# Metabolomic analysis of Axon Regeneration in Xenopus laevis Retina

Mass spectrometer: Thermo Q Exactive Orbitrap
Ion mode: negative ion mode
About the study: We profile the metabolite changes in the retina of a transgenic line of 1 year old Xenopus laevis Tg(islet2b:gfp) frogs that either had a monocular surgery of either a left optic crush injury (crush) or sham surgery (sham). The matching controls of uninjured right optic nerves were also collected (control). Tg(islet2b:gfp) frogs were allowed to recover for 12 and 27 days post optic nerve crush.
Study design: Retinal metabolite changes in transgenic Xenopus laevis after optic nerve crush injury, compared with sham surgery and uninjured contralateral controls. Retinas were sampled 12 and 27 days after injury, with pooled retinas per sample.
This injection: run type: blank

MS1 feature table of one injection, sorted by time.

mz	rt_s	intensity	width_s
218.0930	577	4.4e3	14
262.9761	577	4.3e3	14
187.8602	577	4.2e3	14
140.9850	577	3.9e3	13
136.8608	577	3.8e3	16
148.9487	577	3.8e3	19
126.8798	577	3.6e3	14
238.9314	577	3.5e3	13
159.9784	577	3.1e3	17
194.9146	577	3.1e3	17
240.9813	577	3.0e3	16
421.2266	577	2.9e3	17
218.9593	577	2.9e3	11
179.9020	577	2.7e3	13
216.9366	577	2.5e3	8
330.9636	577	2.4e3	20
142.9740	577	2.4e3	20
192.9281	577	2.2e3	14
257.9189	577	2.2e3	14
94.9237	577	2.0e3	11
188.9324	577	2.0e3	20
172.9404	577	1.9e3	20
146.9649	577	1.9e3	8
168.8353	577	1.9e3	14
164.9561	577	1.9e3	23
398.9509	577	1.8e3	8
326.9033	577	1.7e3	16
155.8731	577	1.7e3	22
96.9588	577	1.7e3	14
137.0080	577	1.7e3	22
197.8073	577	1.6e3	8
164.9466	577	1.6e3	17
168.8746	577	1.5e3	23
250.8840	577	1.5e3	20
247.8900	577	1.4e3	14
150.9459	577	1.4e3	20
130.9825	577	1.2e3	16
318.9244	577	1.2e3	14
166.9235	577	1.0e3	14
311.1687	577	1.0e3	22
120.0371	577	9.9e2	13
157.8713	577	9.9e2	17
218.9339	577	9.6e2	13
142.8956	577	9.2e2	14
325.9063	577	8.7e2	13
116.9713	577	8.6e2	17
142.9807	577	8.3e2	16
154.9272	577	8.0e2	20
214.1345	577	8.0e2	13
308.9690	577	7.8e2	20
202.9481	577	7.7e2	14
208.9394	577	7.7e2	14
117.0181	577	7.3e2	38
164.9617	577	6.2e2	17
200.1188	577	4.5e2	14
195.9147	577	4.2e2	17
92.9267	580	2.1e3	11
94.9892	580	2.0e3	9
171.8702	580	1.5e3	20
294.9533	580	1.5e3	16
262.9027	580	1.2e3	19
75.0074	580	1.1e3	13
148.0063	580	9.1e2	20
68.9944	580	8.2e2	17
194.9236	580	8.1e2	14
316.8744	580	8.0e2	19
87.7129	580	7.8e2	33
132.9529	580	7.7e2	16
249.9417	580	7.2e2	13
178.9035	580	7.1e2	14
184.9592	580	7.1e2	14
294.9821	580	6.9e2	28
230.8996	580	6.0e2	17
173.8673	580	3.6e2	13
82.9528	582	5.1e3	9
194.9880	582	4.3e3	11
104.9526	582	4.1e3	11
235.0833	582	3.7e3	17
212.9787	582	2.8e3	17
162.9814	582	1.8e3	27
344.9790	582	1.2e3	11
87.7147	582	1.0e3	25
178.9765	582	6.3e2	14
237.8611	582	5.1e2	8
134.8645	583	1.5e4	11
174.9552	583	1.1e4	11
136.8620	583	9.5e3	13
180.8988	583	8.6e3	6
188.9710	583	4.4e3	13
210.0612	583	4.3e3	16
186.8828	583	3.4e3	14
203.9466	583	3.3e3	17
248.8868	583	3.2e3	14
272.9315	583	2.7e3	14
208.9341	583	2.7e3	14
160.9751	583	2.6e3	14
164.9264	583	2.2e3	11
174.8641	583	2.1e3	16
119.9458	583	2.0e3	19
130.9562	583	1.6e3	13
169.8731	583	1.6e3	17
207.8362	583	1.2e3	20
145.9407	583	1.1e3	14
173.9941	583	1.0e3	20
118.9296	583	7.8e2	14
260.9163	583	5.4e2	25
182.9765	583	4.6e2	13
146.9376	585	5.4e3	13
182.8959	585	3.2e3	16
128.8769	585	2.2e3	22
105.9592	585	1.8e3	36
136.9087	585	1.7e3	22
218.9629	585	1.3e3	19
196.9117	585	1.2e3	20
298.9431	585	1.1e3	42
228.9026	585	1.0e3	20
240.9285	585	9.8e2	19
193.9177	585	7.7e2	23
87.7155	586	7.6e2	27
190.9277	591	1.0e4	16
82.9706	592	1.0e4	9
218.9593	592	1.0e3	11
94.9892	596	2.9e3	16
94.9238	596	1.1e3	13
189.8574	596	4.1e2	11
180.9722	597	1.1e4	11
102.9555	597	6.9e3	8
82.9528	597	4.3e3	11
158.9901	597	2.3e3	11
107.9926	597	2.1e3	8
84.9498	597	1.3e3	13
96.9683	597	9.9e2	11
228.9937	597	7.9e2	14
87.7162	597	6.9e2	22
187.0091	597	6.5e2	11
789.4121	600	7.2e2	9
174.9552	602	1.5e4	16
188.9710	602	5.6e3	6
242.9433	602	3.9e3	17
87.7153	602	5.8e2	44
105.0180	608	1.4e4	5
134.8637	608	1.1e4	5
190.9275	608	8.5e3	6
87.7171	608	7.1e2	9
172.0871	609	2.0e4	11
132.8667	609	2.0e4	11
180.9722	609	1.7e4	11
170.8699	609	1.3e4	22
119.0337	609	1.3e4	5
127.0001	609	1.2e4	9
248.9603	609	9.6e3	11
208.0641	609	9.5e3	11
134.8649	609	8.4e3	5
204.9435	609	7.8e3	11
158.9776	609	7.0e3	13
136.8620	609	5.5e3	11
189.9308	609	4.2e3	20
258.9158	609	3.8e3	8
316.9478	609	3.5e3	6
129.9746	609	3.2e3	6
170.9433	609	2.9e3	27
184.8857	609	2.8e3	5
146.9376	609	2.6e3	13
330.9636	609	2.3e3	6
130.9561	609	2.2e3	8
208.9340	609	2.1e3	25
136.8608	609	2.0e3	11
146.9649	609	1.7e3	5
238.9314	609	1.7e3	25
119.9458	609	1.4e3	13
257.9189	609	1.4e3	8
138.8590	609	1.2e3	13
240.9814	609	9.1e2	8
326.9035	609	9.0e2	8
160.9752	609	8.2e2	8
87.7160	609	7.2e2	19
102.9555	611	1.2e4	6
82.9528	611	7.9e3	6
94.9892	611	4.9e3	8
210.0612	611	4.1e3	19
107.9926	611	3.3e3	9
92.9267	611	3.3e3	9
96.9588	611	3.3e3	8
218.0930	611	3.1e3	19
105.9592	611	2.9e3	11
272.9315	611	2.4e3	8
182.8959	611	2.0e3	8
166.8323	611	2.0e3	8
218.9593	611	1.8e3	8
96.9683	611	1.6e3	8
310.9309	611	1.5e3	13
179.9019	611	1.4e3	8
174.8641	611	1.2e3	8
789.4462	611	1.0e3	17
248.8869	611	1.0e3	8
262.9027	611	1.0e3	8
172.8294	611	9.5e2	8
270.9748	611	9.5e2	8
171.8701	611	8.9e2	8
210.9311	611	8.2e2	8
